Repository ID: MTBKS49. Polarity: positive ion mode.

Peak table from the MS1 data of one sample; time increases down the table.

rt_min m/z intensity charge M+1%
15.98 437.308 3.7e1 - -
15.99 817.494 1.2e2 1 67
15.99 399.252 7.8e1 - -
15.99 666.407 5.6e1 - -
15.99 958.631 4.7e1 - -
15.99 208.141 3.0e1 - -
16.00 660.422 1.0e2 1 64
16.00 547.417 4.0e1 - -
16.00 243.880 3.6e1 - -
16.00 704.407 3.2e1 - -
16.01 818.490 6.6e1 - -
16.01 507.391 4.6e1 - -
16.01 912.523 4.1e1 - -
16.01 486.245 3.9e1 - -
16.01 833.469 3.3e1 - -
16.02 108.905 8.4e1 - -
16.02 831.465 6.2e1 - -
16.02 906.548 5.7e1 - -
16.02 574.482 5.5e1 - -
16.02 871.492 5.5e1 - -
16.02 705.391 4.9e1 - -
16.02 795.519 3.7e1 - -
16.02 170.093 3.5e1 - -
16.02 895.404 3.1e1 - -
16.03 313.267 9.2e1 - -
16.03 911.523 7.2e1 - -
16.03 866.525 6.1e1 - -
16.03 865.468 5.0e1 - -
16.03 955.549 4.7e1 - -
16.03 935.602 3.5e1 - -
16.04 785.442 9.5e1 - -
16.04 758.540 7.1e1 - -
16.04 834.560 5.9e1 - -
16.04 593.264 5.1e1 1 48
16.04 960.654 4.1e1 - -
16.05 335.251 9.8e1 - -
16.05 790.502 7.1e1 - -
16.05 889.563 5.8e1 1 81
16.05 585.430 4.3e1 - -
16.05 467.366 3.3e1 - -
16.05 1021.498 3.1e1 - -
16.06 631.386 4.8e1 - -
16.06 832.476 3.3e1 - -
16.07 142.093 3.1e1 - -
16.08 616.408 7.4e1 - -
16.08 649.402 6.0e1 - -
16.08 648.401 4.4e1 - -
16.08 419.280 3.9e1 - -
16.08 677.384 3.6e1 - -
16.08 383.253 7.9e1 - -
16.08 674.421 4.9e1 - -
16.08 315.186 4.9e1 - -
16.08 401.275 3.7e1 - -
16.08 805.501 3.6e1 - -
16.08 961.622 3.2e1 - -
16.09 754.520 1.0e2 - -
16.09 755.508 6.8e1 - -
16.09 906.553 4.4e1 - -
16.09 188.955 3.9e1 - -
16.09 804.508 3.9e1 - -
16.09 419.289 3.3e1 - -
16.10 317.206 8.1e1 - -
16.10 802.509 4.1e1 - -
16.10 765.455 3.7e1 - -
16.10 803.497 3.6e1 - -
16.10 632.384 3.0e1 - -
16.11 188.959 4.6e1 - -
16.11 163.107 3.3e1 - -
16.11 170.093 3.1e1 - -
16.12 859.485 4.5e1 - -
16.12 581.883 4.1e1 2 113
16.13 754.503 1.2e2 - -
16.13 672.410 6.8e1 1 41
16.13 860.489 4.2e1 1 66
16.13 688.425 3.3e1 - -
16.14 573.479 4.8e1 - -
16.14 146.978 4.5e1 - -
16.14 713.446 3.7e1 - -
16.14 688.409 3.6e1 - -
16.14 737.417 3.1e1 - -
16.15 316.195 6.7e1 - -
16.15 650.415 6.1e1 - -
16.16 435.281 6.7e1 - -
16.16 755.499 5.3e1 - -
16.16 653.284 4.7e1 - -
16.16 559.871 4.6e1 2 64
16.16 343.220 3.5e1 - -
16.17 714.460 8.1e1 - -
16.17 712.437 6.7e1 - -
16.17 103.956 6.1e1 - -
16.17 190.955 5.1e1 - -
16.17 391.275 5.0e1 - -
16.17 229.138 4.3e1 - -
16.17 653.275 3.7e1 - -
16.17 289.177 3.1e1 - -
16.18 144.980 8.3e1 - -
16.18 537.860 4.3e1 - -
16.18 467.268 3.9e1 - -
16.18 142.097 3.7e1 - -
16.18 715.482 3.6e1 - -
